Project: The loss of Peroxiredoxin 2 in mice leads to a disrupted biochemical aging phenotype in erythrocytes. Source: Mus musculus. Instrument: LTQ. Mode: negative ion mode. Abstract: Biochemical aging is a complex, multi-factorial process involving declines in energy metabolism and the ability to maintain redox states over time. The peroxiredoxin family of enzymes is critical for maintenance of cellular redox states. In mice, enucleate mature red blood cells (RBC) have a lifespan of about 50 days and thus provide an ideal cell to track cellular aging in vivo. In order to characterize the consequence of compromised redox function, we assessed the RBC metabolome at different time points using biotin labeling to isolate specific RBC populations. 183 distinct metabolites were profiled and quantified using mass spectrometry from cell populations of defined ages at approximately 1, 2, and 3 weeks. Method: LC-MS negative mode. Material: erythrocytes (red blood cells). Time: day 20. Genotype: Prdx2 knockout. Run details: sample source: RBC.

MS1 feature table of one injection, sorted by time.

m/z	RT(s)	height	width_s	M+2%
808.1	94	2.4e3	1	-
258.6	94	1.6e3	3	-
288.7	94	9.4e2	4	-
297.3	95	1.8e3	11	-
244.2	95	1.2e3	6	-
245.9	96	9.9e2	3	-
469.0	96	1.6e3	2	-
373.1	96	1.1e3	6	-
110.3	97	1.5e3	6	-
250.3	97	1.2e3	11	-
204.4	97	2.0e3	5	-
410.1	98	2.8e3	4	-
412.1	98	1.6e3	3	-
420.1	98	3.1e3	4	-
551.0	98	1.0e3	3	-
196.0	99	1.9e3	5	-
183.0	99	1.2e4	4	-
528.8	99	7.7e3	3	10
272.2	99	1.1e3	2	-
264.1	99	2.1e3	4	-
182.3	100	3.1e3	6	-
328.9	100	1.4e3	7	-
236.2	100	1.3e3	5	-
662.1	100	3.8e3	2	-
228.2	100	3.4e3	3	-
398.2	100	1.8e3	2	-
282.6	101	1.6e3	4	-
498.2	101	1.1e3	2	-
364.3	102	1.1e3	18	-
237.0	103	1.0e3	3	-
167.1	103	4.3e3	3	-
443.1	103	4.0e3	2	-
156.3	103	2.0e3	6	-
373.4	103	9.6e2	5	-
252.3	104	1.1e3	11	-
249.1	104	1.0e3	28	-
293.2	104	9.6e2	7	-
513.1	104	1.3e3	3	-
204.1	104	1.2e3	6	-
300.6	104	9.6e2	3	-
662.1	105	2.7e3	2	-
420.9	105	1.7e3	3	-
160.3	106	1.9e3	9	-
328.4	106	1.0e3	8	-
350.6	107	1.0e3	3	-
156.2	107	1.7e3	9	-
390.1	108	1.7e3	1	-
311.2	108	1.0e3	3	-
286.5	108	1.0e3	12	-
226.2	108	1.0e3	3	-
540.9	108	1.2e3	3	-
434.0	109	1.8e3	2	-
498.1	109	1.4e3	2	-
456.6	109	1.1e3	4	-
372.9	109	1.0e3	8	-
316.5	109	1.6e3	3	-
513.1	109	1.1e3	3	-
274.9	109	1.1e3	3	-
433.0	110	1.0e3	3	-
250.3	110	1.1e3	5	-
244.3	111	1.5e3	8	-
430.1	111	1.0e3	3	-
193.1	111	5.1e3	2	-
341.4	111	1.7e3	3	-
192.3	111	1.5e3	5	-
387.1	111	1.1e3	2	-
313.1	111	9.5e2	3	-
246.1	111	1.9e3	10	-
316.9	112	2.2e3	2	-
443.0	112	1.5e3	2	-
272.2	113	1.3e3	4	-
345.0	113	1.1e4	2	6
218.0	113	1.0e4	2	-
208.1	113	4.1e3	2	-
217.3	113	3.3e3	2	-
344.0	113	2.6e3	2	-
232.3	113	2.5e3	3	-
239.1	113	2.0e3	4	-
268.2	113	1.8e3	2	-
275.8	113	1.4e3	2	-
715.1	113	1.2e3	3	-
301.0	113	1.2e3	4	-
359.1	113	1.1e3	2	-
367.2	114	7.6e3	2	-
170.3	114	4.7e3	3	-
233.0	114	4.2e3	3	-
231.0	114	1.7e3	14	-
210.1	114	1.6e3	4	-
562.2	114	1.4e3	2	-
267.3	114	9.9e2	5	-
202.2	114	9.6e2	5	-
257.2	114	1.4e3	15	-
220.2	115	1.6e3	8	-
528.9	115	6.0e3	2	-
435.0	116	1.0e4	2	11
518.9	116	1.1e3	2	-
266.1	116	9.4e2	8	-
377.1	116	1.6e3	3	24
392.2	116	1.1e3	2	-
223.1	116	4.9e3	2	-
443.0	117	3.5e3	3	12
221.1	117	1.9e3	2	-
307.0	117	1.0e3	3	-
228.9	117	4.6e3	14	-
528.8	118	6.3e3	2	10
264.2	118	2.5e3	3	-
178.1	119	3.2e3	2	-
329.3	119	1.2e3	1	-
551.1	119	1.1e3	2	-
636.3	119	1.3e3	1	-
334.6	119	9.2e2	12	-
637.4	120	9.7e2	2	19
193.1	120	2.3e3	3	-
246.9	121	1.4e3	6	-
328.9	121	1.1e3	4	-
312.4	121	1.1e3	9	-
132.2	122	4.4e3	7	-
251.0	122	1.6e3	6	-
443.1	122	1.1e4	2	-
364.2	123	1.3e3	10	-
250.4	123	2.4e3	2	-
156.3	123	2.0e3	9	-
429.2	123	1.2e3	2	-
465.1	124	2.1e3	2	-
444.1	125	2.8e3	2	-
427.1	125	1.7e3	3	-
272.2	125	1.1e3	2	-
328.5	125	1.4e3	4	-
373.5	126	9.7e2	7	-
144.3	126	3.0e3	27	-
202.2	126	9.3e2	11	-
222.0	127	4.0e3	4	-
207.0	127	1.5e3	10	-
270.0	128	5.4e3	2	-
291.9	128	4.9e3	5	-
625.1	128	4.9e3	3	-
647.3	128	1.8e3	3	-
224.1	128	1.1e3	7	-
856.0	128	9.7e2	3	-
269.3	129	8.0e3	3	-
648.0	129	3.5e3	2	-
225.2	129	2.8e3	2	-
939.2	129	2.7e3	2	-
244.2	129	2.4e3	3	-
938.4	129	2.4e3	2	-
246.1	129	2.3e3	6	-
835.1	129	2.1e3	2	-
320.7	129	1.9e3	2	-
452.4	129	1.9e3	3	-
478.0	129	1.9e3	2	-
333.6	129	1.2e3	10	-
476.6	129	1.2e3	4	-
324.0	129	1.1e3	4	-
326.7	129	1.0e3	1	-
479.0	129	1.0e3	2	-
262.2	129	1.0e3	4	-
325.4	129	9.9e2	3	-
439.2	129	6.9e3	4	-
206.2	129	4.9e3	4	-
291.3	129	2.2e3	4	-
455.0	129	2.0e3	3	-
293.1	129	1.9e3	3	-
477.2	129	1.4e3	4	-
462.6	129	1.4e3	1	-
663.6	129	1.2e3	3	-
245.3	129	1.1e3	3	-
730.3	129	1.1e3	3	-
273.3	129	1.1e3	2	-
311.1	129	9.8e2	1	-
252.4	130	1.8e3	3	-
267.2	130	1.4e3	8	-
339.2	130	1.2e3	2	-
289.0	130	9.4e2	3	-
438.5	130	1.6e3	3	-
235.1	130	1.1e3	5	-
307.5	131	1.2e3	5	-
314.0	132	1.2e3	3	-
381.2	133	1.6e3	3	-
192.1	134	4.9e3	2	-
193.1	134	1.8e3	5	-
313.1	134	1.1e3	5	-
784.2	135	1.8e3	2	-
260.6	135	1.1e3	6	-
251.0	135	1.3e3	6	-
242.3	135	1.2e3	12	-
287.0	135	1.1e3	6	-
191.2	136	3.4e3	2	-
328.4	136	1.5e3	4	-
156.1	136	1.2e3	3	-
298.4	137	1.0e3	2	-
379.3	137	9.5e2	9	-
128.2	137	1.1e3	15	-
274.7	139	1.6e3	4	-
268.5	139	1.2e3	1	-
236.2	139	1.0e3	4	-
391.1	140	2.9e3	2	-
267.1	140	1.3e3	4	-
156.2	140	1.5e3	6	-
160.2	141	1.4e3	22	-
245.9	141	1.1e3	4	-
